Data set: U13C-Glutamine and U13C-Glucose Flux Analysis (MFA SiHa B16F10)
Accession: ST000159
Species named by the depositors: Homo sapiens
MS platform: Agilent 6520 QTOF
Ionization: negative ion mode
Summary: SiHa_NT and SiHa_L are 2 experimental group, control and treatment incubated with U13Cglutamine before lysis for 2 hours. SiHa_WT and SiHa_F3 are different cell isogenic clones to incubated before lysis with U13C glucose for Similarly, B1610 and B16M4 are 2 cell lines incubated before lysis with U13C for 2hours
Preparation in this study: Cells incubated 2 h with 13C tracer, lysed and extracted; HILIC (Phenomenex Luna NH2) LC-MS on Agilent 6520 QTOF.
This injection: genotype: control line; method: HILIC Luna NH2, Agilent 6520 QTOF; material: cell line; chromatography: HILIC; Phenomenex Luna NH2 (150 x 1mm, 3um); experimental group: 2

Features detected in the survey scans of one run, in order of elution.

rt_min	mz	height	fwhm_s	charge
17.75	177.041	2.2e3	18	-
17.75	208.072	1.6e3	152	-
17.75	312.989	1.4e3	28	-
17.75	966.999	1.2e3	166	-
17.77	198.912	1.6e3	39	-
17.80	193.059	1.2e3	11	-
17.80	158.951	1.2e3	14	-
17.82	314.876	1.6e3	19	-
17.82	332.865	1.6e3	7	-
17.82	192.951	1.2e3	11	-
17.84	248.974	2.2e3	36	-
17.85	285.052	1.6e3	6	-
17.85	248.871	1.2e3	12	-
17.87	254.904	3.5e3	11	-
17.87	275.108	1.7e3	144	-
17.87	271.098	1.6e3	20	-
17.89	249.025	1.2e3	10	-
17.90	358.883	1.3e3	9	-
17.92	342.100	1.5e3	19	-
17.92	707.184	1.3e3	22	-
17.92	265.147	1.2e3	11	-
17.95	285.097	1.6e3	33	-
17.97	686.205	2.9e3	22	1
18.00	433.292	1.4e3	101	-
18.00	261.128	1.3e3	61	-
18.00	289.062	1.2e3	6	-
18.02	248.873	1.3e3	15	-
18.02	259.919	1.3e3	14	-
18.02	312.891	1.2e3	6	-
18.02	198.962	1.2e3	18	-
18.04	332.870	1.5e3	26	-
18.04	683.276	1.4e3	11	-
18.05	174.060	2.2e3	101	-
18.07	214.915	3.4e3	26	-
18.07	330.901	1.6e3	13	-
18.10	474.841	1.9e3	61	-
18.10	285.048	1.8e3	26	-
18.10	314.877	1.6e3	21	-
18.10	276.882	1.4e3	7	-
18.10	192.956	1.2e3	8	-
18.12	188.939	3.2e3	42	-
18.12	195.938	1.4e3	25	-
18.14	270.933	2.2e3	43	-
18.14	683.269	1.4e3	83	-
18.14	276.886	1.4e3	12	-
18.14	330.850	1.1e3	18	-
18.15	214.913	3.0e3	32	-
18.15	177.041	1.6e3	11	-
18.15	585.048	1.3e3	18	1
18.15	371.864	1.3e3	10	-
18.15	249.027	1.2e3	10	-
18.15	982.992	1.1e3	14	-
18.17	196.915	2.3e3	6	-
18.17	238.901	1.7e3	19	-
18.17	590.064	1.3e3	21	1
18.19	312.896	1.7e3	14	-
18.19	150.942	1.4e3	25	-
18.20	248.974	2.1e3	83	-
18.22	398.863	1.4e3	22	-
18.24	177.036	1.6e3	13	-
18.24	314.927	1.5e3	18	-
18.24	330.892	1.3e3	7	-
18.25	397.866	1.7e3	30	-
18.27	214.909	2.5e3	10	1
18.27	198.958	1.2e3	7	-
18.27	255.235	1.2e3	52	-
18.29	112.014	2.9e3	19	-
18.29	147.031	1.4e3	18	-
18.29	298.007	1.4e3	21	-
18.30	295.999	1.4e3	12	-
18.32	115.024	2.7e3	17	-
18.32	297.003	2.2e3	17	-
18.32	228.974	1.4e3	20	-
18.32	299.008	1.3e3	17	-
18.34	113.017	3.6e3	20	-
18.34	285.100	1.7e3	66	-
18.34	330.901	1.3e3	9	-
18.34	432.265	1.3e3	253	-
18.35	312.890	1.3e3	10	-
18.37	196.925	1.6e3	7	-
18.37	414.860	1.4e3	6	-
18.37	213.001	1.2e3	21	-
18.39	114.021	3.5e3	18	-
18.39	216.922	1.8e3	62	-
18.39	132.031	1.2e3	20	-
18.40	205.038	1.8e3	20	-
18.40	314.874	1.7e3	11	-
18.40	330.849	1.4e3	6	-
18.40	374.861	1.3e3	22	-
18.40	87.012	1.2e3	17	-
18.42	131.027	1.6e3	16	-
18.42	130.024	1.3e3	17	-
18.42	308.839	1.3e3	29	-
18.44	192.953	1.5e3	15	-
18.45	129.021	3.3e3	19	-
18.45	177.036	1.5e3	14	-
18.45	398.865	1.3e3	5	-
18.49	248.871	1.5e3	31	-
18.49	289.063	1.2e3	49	-
18.50	230.861	1.2e3	21	-
